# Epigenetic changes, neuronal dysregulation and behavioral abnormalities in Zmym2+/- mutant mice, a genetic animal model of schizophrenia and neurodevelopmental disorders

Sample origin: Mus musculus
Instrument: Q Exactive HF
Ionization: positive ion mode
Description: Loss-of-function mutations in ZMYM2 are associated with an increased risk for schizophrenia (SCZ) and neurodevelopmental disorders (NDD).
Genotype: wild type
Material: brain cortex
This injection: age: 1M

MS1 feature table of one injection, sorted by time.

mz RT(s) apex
430.389 357 2.7e5
146.981 357 1.2e6
246.095 357 3.8e5
291.070 358 3.9e5
112.051 358 3.3e6
307.044 358 3.5e5
137.046 358 1.4e6
165.114 359 2.0e6
72.566 359 3.5e5
72.567 359 2.7e5
136.062 359 4.0e5
125.071 360 8.0e5
113.054 360 8.1e5
215.257 360 8.0e5
284.331 360 5.2e5
124.087 361 1.8e6
746.570 361 4.8e5
554.288 361 3.3e5
165.114 361 2.1e6
114.067 361 8.2e5
509.161 361 5.8e5
318.300 361 6.7e5
266.075 362 1.6e6
282.049 362 6.0e5
288.254 362 2.9e5
489.185 362 7.3e5
100.076 363 2.3e6
156.139 363 3.8e5
245.090 363 3.4e5
113.048 363 2.9e5
165.114 363 2.3e6
125.071 363 9.0e5
272.151 363 6.9e5
342.337 363 3.3e5
231.135 363 9.6e5
188.201 364 4.6e5
124.087 364 2.4e6
165.114 364 2.2e6
182.985 364 6.4e5
188.201 364 6.3e5
101.071 364 3.0e5
113.054 365 7.6e5
111.092 365 7.1e5
124.087 365 2.5e6
166.098 365 6.0e5
123.056 365 5.5e5
111.092 365 7.7e5
365.105 365 6.2e5
182.985 366 6.3e5
196.170 366 1.0e6
141.959 366 3.9e5
307.044 366 3.3e5
165.114 367 2.3e6
277.089 367 1.6e6
126.022 367 1.5e6
293.063 367 5.3e5
172.206 367 3.2e5
182.191 367 5.9e5
291.070 367 3.9e5
113.054 367 3.4e5
263.074 367 2.8e5
124.087 367 3.4e6
194.093 367 5.8e5
123.056 367 5.7e5
146.981 368 2.2e6
471.184 368 3.5e5
128.018 368 3.2e6
116.107 368 1.2e6
108.012 368 6.7e5
253.032 369 1.3e6
165.114 369 2.1e6
228.098 369 8.8e5
203.139 370 3.2e5
334.295 370 6.6e5
258.109 370 3.1e5
100.076 370 2.2e6
318.300 370 4.5e5
128.026 371 2.5e6
688.588 371 1.7e6
143.049 372 2.5e6
752.094 372 8.3e5
167.049 372 2.2e6
518.093 372 6.8e5
127.019 372 1.7e6
697.101 372 5.9e5
759.608 372 4.6e5
752.593 372 3.6e5
689.089 373 5.7e5
751.095 373 2.3e6
252.036 373 1.4e6
378.047 373 1.1e6
751.596 373 4.4e5
168.044 373 3.8e5
768.121 373 3.6e5
531.328 373 3.1e5
690.586 373 3.1e5
129.021 373 4.9e5
698.100 373 4.1e5
80.964 373 3.0e5
255.028 373 2.6e5
629.079 373 3.8e5
503.071 373 3.4e5
251.031 374 8.3e5
122.097 374 3.4e5
466.329 374 2.0e6
530.325 374 8.5e5
753.090 374 5.0e5
769.120 374 2.8e5
146.981 374 2.4e6
100.076 375 2.3e6
116.107 375 1.5e6
130.159 375 2.4e6
224.113 376 9.7e5
385.274 376 2.7e5
464.314 376 3.3e6
240.109 376 1.1e6
112.051 376 2.8e6
130.159 376 1.7e6
111.092 376 1.0e6
103.956 376 6.0e5
273.019 376 4.1e5
244.093 376 2.5e6
184.074 376 8.6e5
523.049 376 7.7e5
86.060 376 3.0e5
398.033 377 1.4e6
163.978 377 6.9e5
773.077 377 4.7e5
74.097 377 3.0e5
462.298 377 2.7e5
165.114 377 2.0e6
159.113 377 4.9e5
127.026 378 3.1e6
570.283 378 2.4e6
144.175 378 6.6e5
792.554 378 4.5e5
84.045 378 4.3e5
768.553 378 4.2e5
104.071 378 3.5e5
748.527 378 3.2e5
764.522 378 3.2e5
776.559 378 3.0e5
150.000 378 2.9e5
112.051 378 1.9e6
130.050 378 1.4e6
125.091 378 1.3e6
269.088 378 1.2e6
196.170 378 1.0e6
194.093 378 8.8e5
114.067 378 8.5e5
284.099 378 7.2e5
268.104 378 6.2e5
152.057 378 5.0e5
134.045 378 8.9e5
176.056 378 6.4e5
126.066 378 4.0e5
431.141 378 3.8e5
198.098 379 1.1e6
147.077 379 9.7e5
265.082 379 4.7e5
308.091 379 2.6e5
125.084 379 2.7e5
101.071 380 2.1e6
111.092 380 1.1e6
204.056 380 3.3e6
244.079 380 1.8e6
187.079 380 4.5e5
198.038 380 1.4e6
383.116 380 1.4e6
219.027 381 1.3e6
221.092 381 9.2e5
504.307 381 7.1e5
74.097 381 3.0e5
403.011 381 2.9e5
182.985 381 5.0e5
156.139 381 4.2e5
118.087 381 3.2e5
125.084 381 3.1e5
255.059 381 3.4e5
100.076 381 2.1e6
245.075 381 4.1e5
87.055 382 6.3e5
123.056 382 4.9e5
165.114 382 2.1e6
198.038 382 1.5e6
130.050 382 7.1e5
291.070 383 7.6e5
365.105 383 4.4e5
112.051 383 9.2e5
159.028 383 8.7e5
265.089 383 4.3e5
307.044 383 3.4e5
125.071 384 5.5e5
454.293 384 3.2e6
198.186 384 1.8e6
194.093 384 1.1e6
97.076 384 4.2e5
199.108 384 3.9e5
247.167 384 2.6e5
100.076 384 2.2e6
125.084 384 3.3e5
177.102 385 7.1e5
128.018 385 5.8e5
146.981 385 2.1e6
160.076 386 3.4e6
165.114 386 2.0e6
74.097 386 3.3e5
177.103 386 1.8e6
196.170 386 1.0e6
148.004 386 4.9e5
141.959 386 3.8e5
111.092 386 1.5e6
182.985 386 5.6e5
125.071 386 5.6e5
154.073 386 5.0e5
161.079 386 4.3e5
177.103 387 1.9e6
114.067 387 1.1e6
419.263 387 6.1e5
159.113 387 5.6e5
125.084 387 3.6e5
148.004 387 5.2e5
97.076 387 4.6e5
211.132 387 3.8e5
165.114 388 2.0e6
196.170 388 1.0e6
145.097 388 4.0e5
198.186 389 1.9e6
111.092 389 1.6e6
87.055 389 7.0e5
74.097 389 3.5e5
102.055 389 3.1e5
194.093 389 1.2e6
130.050 389 7.2e5
125.071 389 5.3e5
125.108 389 4.0e5
125.084 389 3.5e5
181.097 389 2.9e5
293.084 389 2.8e5
97.076 389 4.8e5
199.108 389 4.1e5
116.107 390 3.1e6
125.084 390 3.4e5
211.139 390 7.6e5
87.055 390 5.5e5
100.076 391 2.1e6
130.050 391 7.5e5
104.071 391 3.7e5
102.074 391 2.6e5
116.107 391 2.9e6
151.076 391 6.5e5
145.097 391 3.5e5
168.102 392 5.1e5
166.098 392 3.8e5
125.084 392 3.3e5
230.140 392 2.6e5
165.114 392 1.6e6
182.985 392 5.0e5
125.084 393 2.8e5
74.097 393 2.9e5
116.107 394 2.7e6
111.092 394 1.2e6
100.076 394 1.8e6
794.606 394 5.0e5
790.575 395 1.1e6
101.071 395 2.5e6
114.067 396 1.1e6
114.067 396 1.7e6
184.074 396 7.0e5
766.574 396 7.3e5
101.071 397 1.7e6
188.071 398 8.0e5
184.074 398 7.9e5
86.951 398 4.6e5
89.617 398 4.7e5
87.062 398 3.2e5
115.064 398 2.6e5
188.071 399 1.1e6
205.097 399 2.5e6
792.590 399 5.0e5
89.618 399 4.2e5
86.951 400 2.5e6
86.952 400 1.6e6
796.585 400 5.9e5
115.064 400 3.9e5
228.129 400 2.8e5
227.125 400 3.2e6
195.643 400 7.0e5
448.342 400 4.4e5
126.022 400 8.9e5
86.951 400 3.0e6
87.062 400 1.4e6
195.640 400 7.9e5
195.891 400 3.8e5
87.174 400 3.6e5
87.622 401 1.2e6
87.063 401 8.3e5
783.530 401 3.3e5
780.554 401 1.3e6
768.590 401 1.2e6
136.048 401 3.2e5
772.621 401 2.7e5
87.398 401 7.4e5
428.374 401 7.1e5
116.107 402 5.7e5
87.174 402 3.8e5
792.628 402 2.9e5
101.071 402 1.3e6
744.591 402 9.4e5
115.070 402 6.4e5
87.399 402 5.8e5
87.510 402 4.7e5
87.511 402 2.9e5
84.508 402 1.8e6
87.398 402 9.4e5
87.735 402 6.2e5
197.155 402 3.8e5
197.403 402 2.7e5
87.622 403 2.1e6
87.623 403 1.1e6
197.152 403 5.4e5
144.982 403 3.5e5
426.358 403 1.1e6
87.734 403 1.0e6
111.092 403 3.1e5
772.584 403 3.6e5
146.093 404 9.8e5
774.601 404 2.2e6
190.144 404 1.3e6
84.619 404 2.7e6
764.596 404 5.3e5
761.620 404 3.4e5
114.067 405 1.7e6
190.144 405 2.2e6
84.731 405 8.6e5
761.547 405 8.5e5
84.619 406 3.5e6
190.147 406 1.7e6
190.395 406 1.0e6
190.398 406 7.8e5
84.620 406 3.0e6
84.620 406 2.0e6
761.619 406 6.1e5
718.575 407 8.5e5
84.732 407 7.1e5
84.284 407 3.3e5
84.843 407 3.6e5
81.617 407 2.6e6
746.570 407 1.7e6
84.732 407 1.0e6
760.616 407 9.4e5
748.585 408 1.2e6
84.732 408 3.3e5
730.539 408 2.9e5
100.076 408 1.0e6
81.618 408 3.1e6
81.393 409 5.6e5
184.074 409 1.6e6
183.894 409 6.1e5
749.588 409 6.0e5
81.841 409 5.0e5
81.394 409 4.3e5
81.729 409 2.8e6
84.509 409 2.6e6
166.086 409 1.4e6
81.840 410 7.2e5
735.534 410 6.9e5
183.640 410 1.9e6
183.891 410 8.1e5
72.081 410 2.8e5
81.729 410 2.0e6
400.342 410 1.2e6
120.081 410 1.7e6
101.071 410 1.2e6
719.579 411 5.1e5
720.554 411 3.0e6
81.729 411 2.9e6
128.131 411 1.6e6
167.090 411 1.3e6
720.591 411 3.1e6
760.616 411 4.1e5
709.547 411 3.4e5
173.130 411 2.3e6
101.071 411 1.6e6
100.076 411 1.2e6
78.503 411 5.3e5
78.503 411 3.5e5
759.069 411 2.6e5
127.125 412 6.9e5
704.522 412 3.5e5
735.604 412 4.9e5
692.558 412 4.7e5
745.560 412 3.2e5
173.130 413 3.1e6
198.186 413 1.3e6
757.052 413 4.5e5
100.076 413 1.5e6
116.107 413 1.0e6
728.521 413 4.0e5
127.125 413 7.8e5
